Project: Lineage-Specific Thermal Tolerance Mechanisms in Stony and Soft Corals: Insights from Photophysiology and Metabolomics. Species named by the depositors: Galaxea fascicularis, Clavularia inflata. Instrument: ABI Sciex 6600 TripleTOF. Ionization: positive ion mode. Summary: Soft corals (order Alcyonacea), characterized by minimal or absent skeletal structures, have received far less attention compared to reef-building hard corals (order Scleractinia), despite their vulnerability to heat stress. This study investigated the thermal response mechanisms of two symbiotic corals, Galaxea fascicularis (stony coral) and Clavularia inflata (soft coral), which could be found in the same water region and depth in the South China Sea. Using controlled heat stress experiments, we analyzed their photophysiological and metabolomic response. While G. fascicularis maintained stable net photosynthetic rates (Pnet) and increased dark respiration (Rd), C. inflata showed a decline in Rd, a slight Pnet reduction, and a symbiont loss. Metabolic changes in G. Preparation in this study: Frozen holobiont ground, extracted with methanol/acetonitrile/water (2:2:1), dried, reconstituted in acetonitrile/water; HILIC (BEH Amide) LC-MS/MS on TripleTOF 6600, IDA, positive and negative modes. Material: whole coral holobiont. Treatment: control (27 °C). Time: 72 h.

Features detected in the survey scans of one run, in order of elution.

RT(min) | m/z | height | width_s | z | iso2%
3.17 | 202.046 | 1.1e6 | 3 | - | -
3.18 | 552.278 | 2.0e6 | 3 | - | -
3.18 | 728.374 | 1.7e6 | 3 | - | -
3.18 | 382.281 | 1.7e6 | 4 | - | -
3.18 | 154.061 | 1.3e6 | 78 | - | -
3.18 | 188.093 | 1.3e6 | 50 | - | -
3.18 | 166.072 | 1.3e6 | 8 | - | -
3.18 | 199.098 | 1.1e6 | 51 | - | -
3.20 | 518.494 | 1.3e7 | 4 | 1 | 9
3.20 | 643.518 | 1.1e7 | 4 | 1 | 13
3.20 | 182.140 | 1.0e7 | 3 | 1 | -
3.20 | 592.383 | 6.7e6 | 3 | 1 | -
3.20 | 216.123 | 3.4e6 | 4 | - | -
3.20 | 600.411 | 3.0e6 | 3 | 1 | -
3.20 | 496.342 | 2.9e6 | 3 | - | -
3.20 | 500.483 | 2.6e6 | 4 | 1 | -
3.20 | 473.301 | 2.1e6 | 3 | - | -
3.20 | 214.166 | 1.9e6 | 3 | - | -
3.20 | 665.500 | 1.6e6 | 4 | - | -
3.20 | 548.348 | 1.6e6 | 3 | - | -
3.20 | 610.360 | 1.4e6 | 6 | - | -
3.20 | 184.073 | 1.3e6 | 5 | - | -
3.20 | 200.093 | 1.3e6 | 49 | - | -
3.20 | 584.315 | 1.2e6 | 3 | - | -
3.20 | 150.103 | 1.1e6 | 39 | - | -
3.21 | 428.337 | 8.9e6 | 3 | 1 | -
3.21 | 314.233 | 4.0e6 | 3 | - | -
3.21 | 625.507 | 2.8e6 | 4 | 1 | -
3.21 | 126.066 | 2.6e6 | 11 | - | -
3.21 | 608.361 | 2.6e6 | 3 | - | -
3.21 | 588.374 | 2.6e6 | 3 | - | -
3.21 | 198.124 | 2.3e6 | 5 | - | -
3.21 | 330.166 | 2.2e6 | 5 | - | -
3.21 | 156.150 | 2.2e6 | 12 | - | -
3.21 | 504.478 | 1.6e6 | 3 | - | -
3.21 | 535.241 | 1.5e6 | 5 | - | -
3.21 | 478.366 | 1.5e6 | 4 | - | -
3.21 | 629.502 | 1.5e6 | 3 | - | -
3.21 | 174.078 | 1.3e6 | 59 | - | -
3.21 | 543.201 | 1.2e6 | 3 | - | -
